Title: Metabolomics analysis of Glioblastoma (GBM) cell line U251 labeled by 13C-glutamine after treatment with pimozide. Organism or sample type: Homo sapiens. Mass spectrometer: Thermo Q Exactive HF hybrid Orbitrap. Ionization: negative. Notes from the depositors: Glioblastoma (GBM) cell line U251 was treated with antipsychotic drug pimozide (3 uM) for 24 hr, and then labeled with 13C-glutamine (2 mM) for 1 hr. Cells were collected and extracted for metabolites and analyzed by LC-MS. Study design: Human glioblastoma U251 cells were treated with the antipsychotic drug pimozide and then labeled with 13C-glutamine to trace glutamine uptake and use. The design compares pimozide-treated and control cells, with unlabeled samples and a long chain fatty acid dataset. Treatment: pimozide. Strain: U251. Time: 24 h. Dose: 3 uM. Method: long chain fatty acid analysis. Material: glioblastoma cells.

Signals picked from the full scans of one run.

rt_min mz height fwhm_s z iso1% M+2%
12.74 560.307 1.9e5 9 - - -
12.74 591.379 1.0e5 3 - - -
12.74 676.383 9.0e4 3 - - -
12.74 666.309 8.9e4 3 - - -
12.74 628.421 5.0e5 3 1 35 9
12.75 559.305 4.8e5 9 - - -
12.75 219.176 1.0e5 7 - - -
12.75 376.253 1.0e5 3 - - -
12.76 532.341 1.3e5 3 1 32 -
12.76 407.263 1.1e5 3 - - -
12.77 598.315 3.1e5 7 - - -
12.77 312.255 5.8e5 3 1 19 -
12.77 434.292 9.1e4 3 - - -
12.78 319.228 7.1e5 3 1 23 -
12.78 447.333 3.1e5 4 1 27 -
12.78 295.228 2.8e5 4 - - -
12.78 433.318 4.1e5 3 1 24 -
12.79 690.442 9.2e4 3 1 44 -
12.79 478.330 4.8e5 3 1 26 -
12.79 323.260 2.2e5 3 - - -
12.80 269.212 1.5e5 4 - - -
12.80 305.213 3.0e5 3 1 21 -
12.80 412.344 2.5e5 5 1 25 -
12.80 747.434 1.1e5 3 1 45 -
12.80 556.343 1.1e5 3 1 33 -
12.80 241.218 9.0e4 5 - - -
12.80 505.351 8.6e4 3 - - -
12.80 398.328 3.6e5 5 - - -
12.80 519.369 1.2e5 3 1 35 -
12.80 733.418 1.1e5 3 1 52 -
12.80 370.260 8.6e4 3 - - -
12.80 392.281 8.6e4 3 - - -
12.81 389.282 1.5e5 3 - - -
12.81 375.254 1.7e5 3 - - -
12.82 299.260 6.6e5 3 1 21 -
12.82 620.397 1.5e5 3 1 37 -
12.82 579.464 1.2e5 2 1 33 -
12.82 634.411 8.5e4 3 1 32 -
12.83 255.175 3.4e5 4 1 20 -
12.83 625.338 4.7e5 16 1 34 -
12.83 374.986 1.7e5 12 - - -
12.83 429.286 1.4e5 3 - - -
12.84 695.565 1.7e5 2 - - -
12.84 333.205 3.1e5 3 1 21 -
12.84 257.222 4.1e5 3 - - -
12.84 319.190 4.0e5 3 1 22 5
12.84 297.208 3.7e5 3 1 17 -
12.84 494.325 3.3e5 3 1 32 -
12.84 372.989 2.4e5 10 - - -
12.84 503.412 2.3e5 2 1 32 18
12.84 259.229 1.5e5 3 - - -
12.85 358.973 3.7e5 11 - - -
12.85 356.976 2.2e5 11 - - -
12.85 370.992 1.7e5 12 - - -
12.85 696.568 8.6e4 2 1 55 -
12.85 380.130 9.7e4 4 - - -
12.85 421.318 6.9e5 3 1 23 -
12.86 435.334 6.2e5 3 1 25 -
12.86 644.396 1.2e5 3 1 37 -
12.86 312.968 9.7e4 10 - - -
12.86 407.263 2.5e5 7 1 27 -
12.86 360.970 2.5e5 11 - - -
12.86 278.185 9.9e4 32 - - -
12.87 371.153 9.2e4 3 - - -
12.87 580.400 1.6e5 4 - - -
12.88 354.151 1.2e5 4 1 25 -
12.88 543.463 8.8e4 2 1 38 -
12.89 532.341 1.5e5 4 - - -
12.89 325.275 1.3e5 9 1 23 -
12.89 375.276 1.6e5 3 1 20 -
12.90 361.260 1.3e5 3 - - -
12.90 596.394 5.9e5 3 1 32 7
12.91 240.205 4.0e5 4 1 8 -
12.92 455.269 4.0e5 5 1 26 7
12.92 492.345 3.3e5 3 1 31 -
12.92 477.359 2.2e5 3 1 30 -
12.92 220.961 9.1e4 29 - - -
12.92 646.373 2.1e5 3 1 34 -
12.92 491.374 1.7e5 3 1 22 -
12.92 673.339 1.6e5 7 1 39 -
12.92 660.389 1.3e5 2 - - -
12.94 375.254 3.4e5 3 1 26 -
12.95 706.433 1.7e5 14 - - -
12.95 429.286 2.3e5 3 - - -
12.95 341.270 2.1e5 3 1 25 -
12.95 301.218 1.3e5 3 1 27 -
12.95 285.244 1.3e5 5 - - -
12.95 418.296 1.2e5 3 - - -
12.96 303.197 2.0e5 3 1 24 -
12.96 481.401 1.6e5 3 1 33 -
12.96 490.330 4.1e5 6 1 31 -
12.97 692.453 6.3e5 3 1 40 -
12.97 338.209 4.0e5 6 - - -
12.98 269.212 1.5e5 5 1 18 -
12.98 552.366 8.6e4 3 1 42 -
12.99 419.301 1.4e5 4 1 23 -
12.99 596.298 3.3e5 6 - - -
13.00 674.243 9.8e4 5 - - -
13.00 447.276 5.2e5 3 1 29 5
13.01 510.320 7.2e5 8 - - -
13.01 461.289 3.6e5 3 1 32 8
13.01 532.341 4.4e5 3 - - -
13.01 460.307 2.6e5 3 - - -
13.02 533.345 1.4e5 3 - - -
13.02 435.310 9.6e4 3 1 29 -
13.02 346.929 3.1e5 16 - - -
13.02 511.325 2.0e5 7 1 27 -
13.02 396.928 1.7e5 14 - - -
13.02 556.345 1.6e5 3 1 31 -
13.03 479.411 1.3e5 2 1 39 -
13.03 350.923 1.1e5 15 - - -
13.03 341.214 1.1e5 3 - - -
13.03 344.931 1.7e5 16 - - -
13.03 564.501 1.3e5 2 - - -
13.03 387.286 1.0e5 2 - - -
13.04 367.297 2.5e5 3 - - -
13.04 285.207 3.1e5 3 - - -
13.04 392.934 4.7e5 15 1 13 83
13.04 348.925 2.5e5 16 - - -
13.04 360.268 1.9e5 3 1 24 -
13.04 414.295 9.6e4 6 - - -
13.04 534.320 2.6e5 3 - - -
13.04 255.176 2.4e5 6 - - -
13.05 419.319 1.5e5 2 1 32 -
13.05 588.327 9.7e4 6 1 36 -
13.05 399.276 4.4e5 6 1 27 15
13.05 411.323 1.8e5 3 - - -
13.05 438.266 8.8e4 5 1 29 -
13.05 449.328 5.0e5 3 1 30 7
13.05 413.291 3.7e5 6 - - -
13.05 390.937 2.5e5 15 - - -
13.05 275.202 1.8e5 5 - - -
13.06 523.387 2.1e5 3 1 30 -
13.07 634.411 7.0e5 3 1 38 -
13.07 773.391 1.1e5 7 - - -
13.07 644.395 3.9e5 3 1 35 10
13.07 509.370 2.9e5 3 - - -
13.08 658.411 2.3e5 3 - - -
13.08 301.218 2.8e5 4 1 22 -
13.09 295.228 2.4e5 5 - - -
13.09 433.317 1.9e5 3 1 27 -
13.09 419.301 2.5e5 3 - - -
13.09 420.276 1.0e5 3 - - -
13.10 296.260 3.7e5 3 1 20 -
13.10 428.339 1.3e5 3 1 25 -
13.10 678.438 8.6e4 7 - - -
13.10 219.176 3.1e5 6 - - -
13.10 414.323 2.1e5 3 - - -
13.10 369.277 9.7e4 3 - - -
13.11 416.302 9.0e4 3 - - -
13.11 389.266 2.8e5 3 1 23 -
13.11 440.263 1.1e5 3 - - -
13.11 413.247 8.8e4 3 - - -
13.11 362.247 2.3e5 3 1 23 33
13.11 459.333 1.3e5 4 1 28 -
13.11 544.376 9.1e4 3 - - -
13.12 255.197 3.5e5 3 1 18 -
13.12 387.295 2.5e5 4 1 37 -
13.12 473.349 1.2e5 4 - - -
13.12 626.345 1.2e5 2 - - -
13.12 605.479 8.6e4 2 1 38 -
13.12 556.305 3.0e5 4 1 26 -
13.12 360.268 1.5e5 3 - - -
13.13 547.307 3.2e5 7 1 38 20
13.13 552.499 1.6e5 2 - - -
13.13 367.297 1.1e5 3 - - -
13.13 499.295 5.4e5 4 1 25 -
13.13 365.234 3.1e5 6 - - -
13.13 389.148 1.2e5 4 - - -
13.13 532.341 4.1e5 3 1 31 -
13.13 544.278 1.1e5 3 - - -
13.13 502.295 8.5e4 3 - - -
13.14 400.307 4.5e5 3 1 24 -
13.14 391.207 1.2e5 3 - - -
13.14 606.378 9.9e4 5 - - -
13.14 626.340 9.3e4 1 - - -
13.14 366.237 8.7e4 5 - - -
13.14 545.275 3.6e5 3 - - -
13.14 403.282 1.9e5 3 - - -
13.14 479.278 1.9e5 3 - - -
13.14 501.266 1.7e5 2 - - -
13.14 505.295 1.7e5 3 1 20 -
13.14 356.130 1.5e5 4 - - -
13.14 476.279 1.4e5 5 - - -
13.14 578.346 1.3e5 8 - - -
13.14 223.020 1.0e5 25 - - -
13.14 323.259 8.7e4 3 - - -
13.14 327.127 5.5e5 3 1 25 5
13.14 353.216 5.3e5 6 1 27 -
13.14 285.244 3.7e5 3 - - -
13.14 233.222 3.1e5 3 - - -
13.14 709.452 3.1e5 6 - - -
13.14 478.330 3.0e5 3 1 29 -
13.14 572.298 2.4e5 8 1 36 -
13.14 448.279 1.6e5 2 - - -
13.14 437.246 1.3e5 2 - - -
13.14 478.395 1.3e5 2 - - -
13.14 568.496 1.1e5 2 - - -
13.14 255.026 9.6e4 15 - - -
13.14 264.992 9.0e4 42 - - -
